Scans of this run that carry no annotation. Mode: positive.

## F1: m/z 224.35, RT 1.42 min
ProductMz	Height
57.00	0.094
58.12	0.022
73.01	0.062
79.13	0.029
91.04	0.042
91.14	0.022
93.16	0.102
98.07	0.093
114.08	1.000
121.18	0.039
132.11	0.165
142.10	0.560
150.20	0.022
156.13	0.032
160.13	0.233
165.22	0.059
178.13	0.021
192.22	0.021
201.17	0.027
206.32	0.028
224.31	0.023
224.35	0.260
224.39	0.156

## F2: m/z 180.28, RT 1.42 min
ProductMz	Height
57.00	0.014
57.02	0.034
73.01	0.012
93.15	0.067
106.17	0.024
110.17	0.025
112.08	0.025
114.08	0.056
117.09	0.027
120.20	0.461
121.21	0.026
124.16	0.009
134.19	0.016
134.23	0.057
137.18	0.031
138.19	0.022
138.23	0.023
140.13	0.011
146.85	0.012
146.86	0.010
148.22	0.351
162.25	0.103
162.29	0.156
173.54	0.016
180.19	0.014
180.24	0.088
180.28	1.000
180.32	0.255

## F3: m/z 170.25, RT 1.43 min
ProductMz	Height
55.11	0.170
55.99	0.074
56.11	0.048
69.10	0.036
82.15	0.243
83.13	0.590
84.13	0.197
86.15	0.129
97.06	0.060
98.16	0.072
110.17	0.210
111.15	0.729
115.09	0.186
126.18	0.048
128.20	1.000
129.08	0.100
147.11	0.029
152.22	0.093
170.25	0.111
170.27	0.076
170.29	0.115
170.32	0.287

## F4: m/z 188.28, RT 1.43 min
ProductMz	Height
55.11	0.079
60.10	0.067
69.10	0.044
82.15	0.137
83.13	0.364
84.13	0.286
86.15	0.110
98.16	0.059
110.17	0.149
111.15	0.609
114.17	0.047
126.18	0.207
128.20	1.000
152.22	0.054
170.25	0.350
173.54	0.045
174.17	0.022
188.28	0.069

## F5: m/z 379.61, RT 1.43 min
ProductMz	Height
71.16	0.060
105.14	0.059
120.20	0.025
126.18	0.024
157.18	0.020
173.54	0.031
173.55	0.043
204.28	0.059
217.32	0.024
232.31	0.801
233.31	0.126
250.33	1.000
251.34	0.166
361.52	0.023
362.49	0.032
363.48	0.024
379.53	0.152
379.57	0.083

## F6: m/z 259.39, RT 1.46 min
ProductMz	Height
70.13	0.700
84.13	0.176
130.18	0.051
130.22	1.000
162.24	0.024
173.54	0.024
242.34	0.251
259.34	0.023
259.37	0.021
259.39	0.125
259.40	0.041

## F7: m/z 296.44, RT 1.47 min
ProductMz	Height
81.11	0.014
85.11	0.019
88.13	0.200
97.12	0.013
127.16	0.018
136.20	0.039
160.23	0.035
173.54	0.043
178.26	0.072
194.31	0.059
218.33	0.037
233.15	0.026
236.36	0.122
238.34	0.130
254.39	0.035
278.41	0.028
278.45	0.031
296.36	0.016
296.40	0.050
296.44	1.000
296.48	0.653
296.52	0.088

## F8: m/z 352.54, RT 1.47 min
ProductMz	Height
74.13	0.250
85.11	0.065
88.16	0.253
97.12	0.048
98.16	0.125
100.18	0.089
118.20	0.146
127.17	0.047
132.23	0.151
139.95	0.043
146.84	0.042
146.85	0.047
160.26	0.268
174.28	1.000
192.31	0.294
308.14	0.041
320.49	0.145
335.46	0.185
352.49	0.180
352.50	0.127
352.52	0.853
352.54	0.439
352.56	0.256

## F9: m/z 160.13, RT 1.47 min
ProductMz	Height
55.99	0.020
57.00	0.135
60.10	0.058
71.03	0.024
73.01	0.270
86.18	0.029
91.04	0.148
100.18	0.026
109.07	0.027
110.17	0.022
114.08	0.530
115.17	0.060
116.09	0.045
128.20	0.020
132.11	0.808
132.21	0.026
137.09	0.033
140.19	0.030
142.10	0.021
142.21	0.086
142.26	0.025
143.27	0.021
150.13	0.306
155.14	0.049
160.13	0.050
160.23	1.000
160.26	0.050
160.27	0.128

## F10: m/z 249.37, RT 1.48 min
ProductMz	Height
59.11	0.041
93.16	0.048
101.12	0.018
105.14	0.020
127.16	0.031
139.18	0.035
158.25	0.055
172.27	0.068
187.31	0.213
189.29	0.052
202.29	0.049
204.28	0.044
205.34	0.041
213.31	0.052
225.15	0.022
227.15	0.018
231.17	0.020
231.34	0.130
232.30	0.117
249.33	0.101
249.37	1.000
249.41	0.212
249.42	0.077

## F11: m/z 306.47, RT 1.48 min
ProductMz	Height
85.11	0.015
96.18	0.050
97.12	0.014
109.14	0.015
120.20	0.036
127.16	0.022
137.20	0.094
149.15	0.024
169.22	0.013
171.31	0.024
173.55	0.044
176.19	0.083
209.09	0.035
212.32	0.024
238.25	0.037
240.34	0.023
261.38	0.031
262.44	0.027
265.13	0.029
266.27	0.070
274.41	0.071
289.40	0.099
289.44	0.024
306.40	0.026
306.44	0.232
306.47	1.000
306.51	0.234

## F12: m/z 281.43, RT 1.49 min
ProductMz	Height
81.15	0.031
85.11	0.023
89.11	0.021
95.18	0.043
103.14	0.030
111.15	0.033
123.20	0.052
125.15	0.019
146.84	0.024
146.85	0.020
149.19	0.021
169.22	0.025
182.30	0.028
197.24	0.037
215.27	0.046
217.10	0.021
219.37	0.031
221.31	0.029
240.14	0.023
245.37	0.325
249.37	0.029
263.36	0.040
263.40	0.272
264.35	0.034
264.38	0.032
281.39	0.164
281.43	1.000
281.47	0.134

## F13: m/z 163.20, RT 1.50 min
ProductMz	Height
67.08	0.055
68.09	0.369
71.12	0.025
85.11	0.056
105.14	0.094
131.15	1.000
148.23	0.053
163.20	0.040
163.24	0.031
163.25	0.030
163.27	0.209
163.28	0.051

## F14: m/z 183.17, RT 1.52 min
ProductMz	Height
57.00	0.143
73.01	0.214
81.15	0.020
91.04	0.135
95.18	0.029
109.07	0.022
114.08	1.000
119.09	0.060
123.20	0.063
132.11	0.584
137.09	0.021
142.10	0.130
151.23	0.020
155.14	0.076
160.13	0.175
173.54	0.021
183.28	0.020
183.29	0.041
183.33	0.025

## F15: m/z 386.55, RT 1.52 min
ProductMz	Height
75.12	0.071
83.13	0.104
85.11	0.197
87.13	0.228
97.12	0.052
99.14	0.154
101.16	0.056
111.15	0.159
113.14	0.141
115.19	0.065
117.17	0.067
123.13	0.050
127.16	0.129
129.18	0.107
131.16	0.075
141.16	0.083
143.21	0.089
145.19	0.083
155.19	1.000
156.19	0.065
159.19	0.094
173.22	0.375
173.54	0.099
173.55	0.061
187.25	0.048
191.24	0.103
386.55	0.060
386.59	0.105

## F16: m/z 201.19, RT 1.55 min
ProductMz	Height
60.10	0.036
73.01	0.059
81.15	0.075
91.04	0.035
95.18	0.078
101.21	0.047
105.17	0.033
114.08	0.129
115.09	0.037
116.09	0.147
119.20	0.031
123.20	0.109
132.11	1.000
133.09	0.061
134.12	0.076
142.10	0.036
150.13	0.581
151.23	0.091
155.14	0.035
156.13	0.074
160.13	0.203
173.17	0.092
173.54	0.036
178.13	0.054
178.16	0.247
201.30	0.037
201.32	0.045
201.35	0.047

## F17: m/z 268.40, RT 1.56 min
ProductMz	Height
55.07	0.067
57.09	0.014
58.12	0.029
60.14	0.010
70.13	0.014
85.11	0.023
87.13	0.086
93.10	0.065
127.16	0.008
147.17	0.051
158.27	0.046
169.22	0.011
173.54	0.025
183.21	0.014
194.31	0.023
195.24	0.016
208.34	0.015
217.11	0.008
218.26	0.007
236.35	0.011
245.13	0.010
250.36	0.023
250.39	0.018
268.40	1.000
268.42	0.298
268.46	0.164

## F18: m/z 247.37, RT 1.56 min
ProductMz	Height
56.11	0.099
84.13	0.685
97.12	0.037
98.16	0.566
104.17	0.265
115.15	0.044
116.19	0.587
125.18	0.137
127.16	0.051
144.21	0.492
146.85	0.036
153.21	0.134
155.24	0.144
169.26	0.155
176.27	1.000
197.13	0.062
207.12	0.067
215.32	0.175
225.15	0.295
229.35	0.503
247.35	0.422
247.38	0.102
247.39	0.562

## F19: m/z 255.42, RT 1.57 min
ProductMz	Height
58.12	0.106
81.15	0.019
84.16	0.030
95.18	0.022
107.19	0.019
109.21	0.016
158.24	0.020
159.23	0.040
175.27	0.019
176.27	0.042
195.29	0.018
195.33	0.016
208.25	0.026
209.27	0.018
238.29	0.029
238.34	0.025
255.30	0.013
255.33	0.025
255.39	0.130
255.42	1.000

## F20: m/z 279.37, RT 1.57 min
ProductMz	Height
57.13	0.025
81.15	0.019
85.11	0.017
109.17	0.017
115.15	0.011
127.16	0.014
135.21	0.021
137.18	0.025
149.17	0.224
173.55	0.040
175.22	0.016
201.25	0.023
215.33	0.022
219.27	0.368
219.33	0.024
233.36	0.018
235.38	0.025
245.13	0.011
247.28	0.051
247.35	0.021
261.31	0.017
261.35	0.029
261.38	0.056
279.37	1.000
279.41	0.436
279.45	0.121
279.48	0.059

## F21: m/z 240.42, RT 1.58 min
ProductMz	Height
84.16	0.049
89.15	0.081
114.10	0.049
115.10	0.033
130.11	0.095
131.11	0.025
133.22	0.067
151.19	0.062
155.19	0.025
158.13	0.117
159.13	0.036
173.54	0.076
176.16	0.049
177.16	0.041
180.28	0.061
180.32	0.060
195.32	0.183
208.27	0.045
222.33	0.070
222.37	0.117
223.33	0.042
240.32	0.059
240.34	0.044
240.36	0.218
240.37	0.110
240.40	1.000
240.43	0.429

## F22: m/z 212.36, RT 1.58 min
ProductMz	Height
79.13	0.072
89.04	0.043
89.15	0.718
102.10	0.037
128.10	0.042
130.11	0.137
133.22	0.292
146.84	0.049
146.85	0.039
148.09	0.043
152.22	0.108
152.26	0.124
153.15	0.089
171.17	0.094
173.55	0.068
177.23	0.044
180.24	0.085
194.27	0.070
194.35	0.164
195.32	0.545
198.24	0.331
212.27	0.089
212.28	0.084
212.30	0.193
212.31	0.061
212.34	0.328
212.35	0.192
212.37	1.000

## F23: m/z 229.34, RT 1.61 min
ProductMz	Height
55.07	0.047
60.10	0.244
81.15	0.159
82.15	0.184
83.13	0.508
84.13	0.530
85.11	0.039
98.16	0.656
110.17	0.280
111.15	0.580
126.18	0.436
128.20	0.767
132.10	0.037
152.22	0.264
169.26	0.270
170.20	0.040
170.25	1.000
229.33	0.178
229.35	0.376
229.38	0.305

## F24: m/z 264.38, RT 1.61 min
ProductMz	Height
85.11	0.018
111.15	0.028
127.16	0.046
137.18	0.022
169.22	0.019
173.55	0.032
185.27	0.027
190.27	0.028
196.29	0.058
200.31	0.039
203.30	0.064
204.30	0.053
218.33	0.163
220.35	0.036
228.33	0.085
246.36	0.438
246.39	0.043
264.38	1.000
264.42	0.845
264.46	0.181

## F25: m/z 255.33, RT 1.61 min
ProductMz	Height
58.12	0.111
84.16	0.025
107.19	0.023
128.13	0.012
130.19	0.090
133.18	0.049
144.19	0.042
146.20	0.039
146.84	0.011
146.85	0.013
147.21	0.056
158.24	0.147
159.23	0.351
160.23	0.053
176.27	0.351
208.25	0.187
210.32	0.022
237.27	0.022
237.30	0.073
238.29	0.238
255.30	0.042
255.33	0.185
255.39	0.112
255.42	1.000

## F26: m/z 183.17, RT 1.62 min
ProductMz	Height
57.00	0.133
73.01	0.222
81.15	0.023
91.04	0.113
95.18	0.030
114.08	1.000
119.09	0.072
123.20	0.050
124.20	0.026
132.11	0.547
142.10	0.108
151.22	0.020
155.14	0.071
160.13	0.190
183.20	0.023
183.28	0.030
183.29	0.099
183.33	0.028

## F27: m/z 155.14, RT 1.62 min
ProductMz	Height
67.12	0.035
73.01	0.930
81.15	0.028
91.04	0.680
95.14	0.048
109.07	0.098
114.08	1.000
125.13	0.031
127.20	0.026
132.10	0.244
155.17	0.027
155.22	0.033
155.31	0.040

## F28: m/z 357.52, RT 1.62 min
ProductMz	Height
85.11	0.010
103.14	0.009
163.90	0.010
173.54	0.038
173.55	0.021
196.29	0.023
219.29	0.021
251.35	0.051
265.38	0.020
279.37	0.019
282.40	0.118
283.41	0.113
291.27	0.010
297.44	0.112
310.42	0.127
311.43	0.102
323.40	0.011
342.48	0.054
357.46	0.019
357.52	1.000
357.57	0.019

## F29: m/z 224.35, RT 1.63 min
ProductMz	Height
57.00	0.083
58.12	0.023
73.01	0.057
79.13	0.033
91.04	0.044
91.14	0.032
93.16	0.133
98.07	0.082
114.08	1.000
121.18	0.051
132.11	0.172
138.10	0.025
142.10	0.535
156.13	0.036
160.13	0.224
165.22	0.076
178.13	0.023
201.17	0.020
206.32	0.023
224.31	0.032
224.35	0.298
224.39	0.262

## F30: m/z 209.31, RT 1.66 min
ProductMz	Height
59.11	0.526
77.14	0.130
85.04	0.080
87.13	0.983
89.15	0.347
103.14	1.000
103.18	0.165
124.10	0.035
127.10	0.057
149.24	0.115
163.26	0.356
168.14	0.029
186.16	0.031
186.17	0.036
191.31	0.097
209.30	0.147
209.31	0.072
209.32	0.107
209.34	0.446
209.34	0.093
209.36	0.182
209.37	0.116
209.38	0.107

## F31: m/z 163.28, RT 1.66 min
ProductMz	Height
59.11	0.016
67.08	0.020
68.09	0.208
71.12	0.025
85.11	0.041
87.13	0.026
94.16	0.014
95.14	0.012
105.14	0.073
122.22	0.034
131.15	0.546
135.23	0.052
148.24	0.035
163.20	0.018
163.24	0.028
163.28	1.000

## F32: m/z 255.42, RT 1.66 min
ProductMz	Height
58.12	0.101
84.16	0.035
98.19	0.019
130.19	0.059
133.18	0.043
144.19	0.025
146.20	0.028
146.85	0.011
147.21	0.031
158.24	0.098
159.23	0.202
160.23	0.031
176.27	0.237
208.25	0.108
209.27	0.019
237.30	0.033
238.29	0.162
255.30	0.028
255.33	0.108
255.39	0.123
255.42	1.000
255.47	0.020

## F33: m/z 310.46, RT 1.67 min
ProductMz	Height
59.11	0.028
64.93	0.006
85.11	0.009
115.15	0.007
127.16	0.011
135.18	0.036
136.21	0.020
145.89	0.007
161.26	0.049
173.54	0.039
192.33	0.028
209.32	0.021
236.35	0.028
237.35	0.018
278.40	0.102
279.37	0.014
290.80	0.008
293.40	0.029
310.44	0.020
310.46	1.000
310.47	0.180
310.51	0.271
310.54	0.028

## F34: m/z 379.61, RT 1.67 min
ProductMz	Height
71.16	0.076
105.14	0.046
126.18	0.029
138.19	0.043
160.26	0.027
173.54	0.061
180.25	0.043
204.28	0.036
232.31	0.938
233.31	0.136
250.33	1.000
251.34	0.194
362.49	0.040
363.48	0.026
379.49	0.034
379.53	0.113
379.56	0.092

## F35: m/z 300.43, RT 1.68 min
ProductMz	Height
81.15	0.057
85.15	0.045
109.17	0.047
124.16	0.013
127.20	0.192
162.25	0.038
174.04	0.018
179.30	0.206
192.07	0.024
209.09	0.021
226.37	0.297
236.10	0.022
237.11	0.057
240.40	0.081
246.39	0.046
254.13	0.028
264.42	0.055
277.17	0.016
282.41	0.210
283.36	0.044
300.43	1.000
300.46	0.072
300.48	0.377
300.51	0.090

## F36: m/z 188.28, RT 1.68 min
ProductMz	Height
55.11	0.132
56.11	0.117
60.10	0.363
62.00	0.031
69.10	0.070
82.15	0.225
83.13	1.000
84.13	0.970
85.11	0.075
86.15	0.295
98.16	0.124
110.17	0.353
111.15	0.897
126.18	0.261
128.20	0.953
146.84	0.028
146.85	0.048
146.86	0.061
147.13	0.033
152.22	0.136
165.16	0.037
170.25	0.770
188.28	0.171
188.29	0.237

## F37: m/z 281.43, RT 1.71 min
ProductMz	Height
95.18	0.014
97.12	0.008
123.20	0.023
127.16	0.013
150.20	0.018
151.22	0.015
173.54	0.019
173.55	0.014
197.24	0.010
221.35	0.026
235.38	0.015
236.36	0.014
245.37	0.376
249.33	0.033
263.36	0.024
263.40	0.232
281.34	0.015
281.39	0.082
281.43	1.000
281.47	0.063

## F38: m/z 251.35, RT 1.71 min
ProductMz	Height
59.11	0.073
88.13	0.265
146.20	1.000
173.24	0.024
173.54	0.021
216.28	0.021
219.29	0.020
233.31	0.022
233.32	0.061
233.36	0.026
251.30	0.020
251.35	0.161
251.39	0.136

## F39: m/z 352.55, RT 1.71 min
ProductMz	Height
73.00	0.040
74.13	0.698
79.92	0.036
85.11	0.055
88.16	0.181
98.16	0.169
112.19	0.195
118.20	1.000
130.22	0.095
132.23	0.121
142.23	0.168
146.84	0.052
146.85	0.063
146.85	0.059
160.26	0.227
174.28	0.342
233.16	0.048
320.49	0.224
335.46	0.241
352.50	0.184
352.52	0.780
352.54	0.276
352.56	0.376

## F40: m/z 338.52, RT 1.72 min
ProductMz	Height
81.11	0.050
84.13	0.102
85.11	0.061
87.13	0.318
98.16	0.130
101.16	0.110
115.15	0.041
130.22	0.639
139.18	0.037
146.23	0.115
160.26	0.206
288.43	0.109
306.46	0.889
307.46	0.158
321.43	0.198
338.46	0.163
338.50	0.514
338.51	0.382
338.53	1.000
338.57	0.245

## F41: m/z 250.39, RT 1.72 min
ProductMz	Height
88.13	0.206
105.14	0.107
124.10	0.017
146.20	0.825
168.13	0.017
176.28	0.045
177.25	0.034
190.31	0.036
204.28	0.124
204.34	0.039
206.32	0.033
232.31	0.329
232.36	0.073
233.32	0.044
250.27	0.025
250.33	0.099
250.36	0.232
250.37	0.037
250.39	1.000
250.43	0.272

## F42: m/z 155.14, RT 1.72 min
ProductMz	Height
67.12	0.057
71.12	0.025
73.01	0.926
73.15	0.047
81.15	0.043
85.15	0.028
91.04	0.889
95.14	0.073
95.18	0.037
109.07	0.210
109.17	0.036
109.21	0.031
114.08	1.000
114.20	0.089
123.21	0.046
125.13	0.034
127.20	0.039
132.10	0.612
150.13	0.040
155.14	0.074
155.17	0.044
155.22	0.055
155.26	0.028
155.27	0.027
155.31	0.075

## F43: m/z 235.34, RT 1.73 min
ProductMz	Height
81.15	0.054
105.17	0.029
114.08	0.062
115.09	0.027
119.20	0.028
124.85	0.015
132.21	0.046
149.12	0.032
154.18	0.014
157.15	0.019
173.54	0.063
174.26	0.035
175.26	0.051
189.30	0.050
191.31	0.109
194.12	0.082
203.28	0.052
208.22	0.044
212.15	0.032
217.31	0.409
217.35	0.057
235.29	0.031
235.30	0.051
235.34	1.000
235.38	0.455
235.44	0.031

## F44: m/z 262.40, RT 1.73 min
ProductMz	Height
83.13	0.021
84.13	0.030
126.18	0.055
138.19	0.018
146.85	0.015
146.85	0.015
156.26	0.021
181.27	0.020
202.29	0.020
207.07	0.010
212.30	0.024
216.32	0.020
244.36	0.021
244.37	0.064
262.37	0.126
262.38	0.019
262.40	1.000
262.44	0.457
262.51	0.040

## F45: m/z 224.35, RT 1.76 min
ProductMz	Height
57.00	0.065
58.12	0.040
73.01	0.108
79.13	0.047
91.04	0.056
91.14	0.027
93.16	0.160
95.14	0.021
114.08	1.000
121.18	0.060
121.20	0.025
132.11	0.539
133.09	0.023
142.10	0.362
155.14	0.073
156.13	0.070
160.13	0.617
165.22	0.115
178.13	0.032
183.17	0.068
201.17	0.043
206.32	0.024
224.31	0.033
224.35	0.339
224.39	0.297
224.42	0.029

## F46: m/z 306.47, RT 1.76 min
ProductMz	Height
84.13	0.030
87.13	0.022
102.16	0.027
130.21	0.029
137.20	0.095
144.21	0.023
146.85	0.020
146.86	0.014
162.25	0.023
171.31	0.031
173.54	0.027
209.09	0.023
229.75	0.014
245.37	0.034
261.38	0.029
265.14	0.029
288.41	0.025
289.40	0.086
306.44	0.320
306.47	1.000
306.51	0.401

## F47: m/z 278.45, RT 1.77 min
ProductMz	Height
85.11	0.004
97.12	0.004
116.08	0.004
149.17	0.016
151.21	0.012
162.25	0.012
166.25	0.027
201.25	0.019
214.13	0.005
219.27	0.058
246.36	0.023
256.13	0.004
261.38	0.012
278.41	0.136
278.45	1.000
278.49	0.043

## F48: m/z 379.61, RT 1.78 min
ProductMz	Height
71.16	0.072
105.14	0.061
138.19	0.033
173.54	0.047
232.31	0.811
233.31	0.109
250.33	1.000
251.34	0.178
318.43	0.040
361.50	0.021
362.50	0.026
363.48	0.027
379.49	0.023
379.53	0.124
379.57	0.118

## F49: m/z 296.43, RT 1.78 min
ProductMz	Height
69.10	0.112
71.12	0.068
81.11	0.069
85.11	0.045
97.12	0.462
99.14	0.085
103.14	0.037
109.14	0.129
127.16	0.393
129.18	0.056
141.19	0.053
145.19	0.044
169.22	0.051
173.54	0.065
187.24	0.024
187.25	0.745
193.23	0.100
219.30	0.241
229.30	0.053
233.15	0.030
247.33	0.093
278.45	0.053
279.41	0.053
296.40	0.059
296.43	0.192
296.44	0.399
296.48	1.000
296.52	0.125

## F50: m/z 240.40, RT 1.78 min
ProductMz	Height
87.13	0.026
103.14	0.115
114.10	0.020
115.10	0.024
120.20	0.145
128.20	0.032
130.11	0.067
142.23	0.070
146.84	0.018
151.19	0.092
158.13	0.059
159.13	0.021
176.16	0.020
177.16	0.018
179.25	0.098
180.32	0.046
194.35	0.036
208.27	0.025
208.30	0.033
222.33	0.055
222.37	0.089
226.29	0.035
240.32	0.041
240.36	0.150
240.37	0.034
240.40	1.000
240.43	0.443

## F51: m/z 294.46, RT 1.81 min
ProductMz	Height
85.11	0.021
111.15	0.021
124.20	0.023
127.17	0.011
128.99	0.011
132.10	0.027
136.21	0.020
146.85	0.019
146.86	0.017
150.13	0.012
156.26	0.022
173.54	0.023
194.27	0.022
212.15	0.018
230.18	0.013
231.34	0.022
249.37	0.027
262.39	0.026
276.40	0.035
276.43	0.025
277.39	0.047
294.39	0.024
294.42	0.253
294.46	1.000
294.50	0.236

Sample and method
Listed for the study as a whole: Synechococcus, environmental samples
Acquired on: Orbitrap ID-X
Study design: Interlaboratory comparison of LC-MS analysis of marine dissolved organic matter and algal extracts. Samples include algal extracts (A), a mixture (M), and dilutions/mixtures thereof, with blanks and QC mixes measured in triplicate in positive mode.
Method: Orbitrap ID-X, positive mode, MS2
Extract: PPL solid-phase extraction
Study: DOM Interlab-LCMS 2021 - lab13
